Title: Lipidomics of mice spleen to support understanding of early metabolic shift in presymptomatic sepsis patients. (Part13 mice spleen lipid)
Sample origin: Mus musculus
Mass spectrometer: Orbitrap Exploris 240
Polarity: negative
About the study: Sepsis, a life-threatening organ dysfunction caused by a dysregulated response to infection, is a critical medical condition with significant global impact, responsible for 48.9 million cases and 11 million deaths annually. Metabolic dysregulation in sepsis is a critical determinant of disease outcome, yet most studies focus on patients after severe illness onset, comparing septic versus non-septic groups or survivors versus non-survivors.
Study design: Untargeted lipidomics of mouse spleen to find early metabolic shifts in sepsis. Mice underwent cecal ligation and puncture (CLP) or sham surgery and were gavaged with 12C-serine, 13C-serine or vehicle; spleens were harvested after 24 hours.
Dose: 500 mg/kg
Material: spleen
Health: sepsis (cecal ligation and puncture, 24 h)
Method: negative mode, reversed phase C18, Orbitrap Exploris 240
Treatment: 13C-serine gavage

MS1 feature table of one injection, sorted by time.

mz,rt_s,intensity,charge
844.013,228,8.5e5,-
647.128,228,6.1e5,1
646.130,228,6.0e5,-
443.247,228,5.4e5,-
1348.242,228,3.2e5,1
835.042,228,1.9e5,-
434.872,228,1.8e5,-
754.075,229,6.9e5,1
848.008,229,5.9e5,1
869.052,229,3.3e5,-
715.126,229,3.1e5,-
841.072,229,2.2e5,-
1346.244,229,1.9e5,-
844.150,229,1.9e5,-
744.047,229,1.1e6,1
734.018,229,5.4e5,1
833.041,229,5.0e5,-
738.013,229,2.5e5,-
871.049,229,2.4e5,-
559.216,229,2.2e5,-
568.112,230,2.6e5,1
578.141,230,2.3e5,1
886.053,230,1.7e5,-
784.068,234,1.4e6,1
723.124,234,7.1e5,1
748.146,234,5.7e5,1
722.126,234,5.3e5,-
341.049,234,2.1e5,-
641.107,234,1.8e5,1
235.926,234,4.8e5,-
215.868,234,4.4e5,-
249.978,234,4.4e5,-
804.014,234,3.1e5,1
505.051,234,3.0e5,1
217.866,234,2.8e5,-
225.897,234,2.7e5,-
239.949,234,2.7e5,-
352.853,234,2.1e5,-
685.151,234,1.8e5,1
667.141,234,1.8e5,1
795.982,234,1.6e5,1
935.108,234,1.5e5,1
207.837,235,4.4e5,-
299.002,235,2.5e5,-
229.920,235,2.0e5,-
821.116,235,1.9e5,1
502.137,235,1.7e5,1
210.950,236,5.6e5,-
256.955,236,4.8e5,-
205.840,236,4.3e5,-
221.025,236,3.3e5,-
521.082,236,2.7e5,1
218.817,236,1.9e5,-
220.814,236,1.8e5,-
209.834,236,1.8e5,-
201.802,236,1.6e5,-
841.502,236,1.4e6,1
721.148,236,2.8e5,1
705.097,236,1.8e5,1
493.242,237,3.3e5,1
783.113,238,5.1e5,1
832.095,238,2.4e5,-
850.017,238,2.3e5,1
833.094,238,2.2e5,1
841.986,238,2.1e5,1
839.989,238,1.8e5,1
744.047,239,2.7e5,-
867.517,241,4.8e5,1
507.121,241,1.5e5,-
444.106,242,1.4e6,1
671.098,242,1.3e6,1
519.103,242,7.3e5,1
454.134,242,4.0e5,1
448.099,242,3.8e5,1
221.889,242,2.8e5,-
745.138,242,2.6e5,-
447.064,242,2.5e5,1
373.045,242,2.2e5,1
297.153,242,1.8e5,1
298.047,242,1.7e5,-
505.051,242,1.4e6,1
202.079,242,1.2e6,1
849.110,242,5.5e5,1
383.189,242,5.1e5,-
821.115,242,4.6e5,1
402.163,242,3.7e5,1
412.192,242,3.6e5,1
219.892,242,3.1e5,-
743.138,242,2.8e5,-
421.226,242,2.8e5,-
711.148,242,2.6e5,1
504.116,242,2.5e5,1
384.196,242,2.4e5,1
495.221,242,2.1e5,-
523.061,242,1.7e5,-
371.066,242,1.6e5,-
685.151,243,1.1e6,1
667.141,243,9.9e5,1
203.087,243,3.6e5,-
744.136,243,3.1e5,-
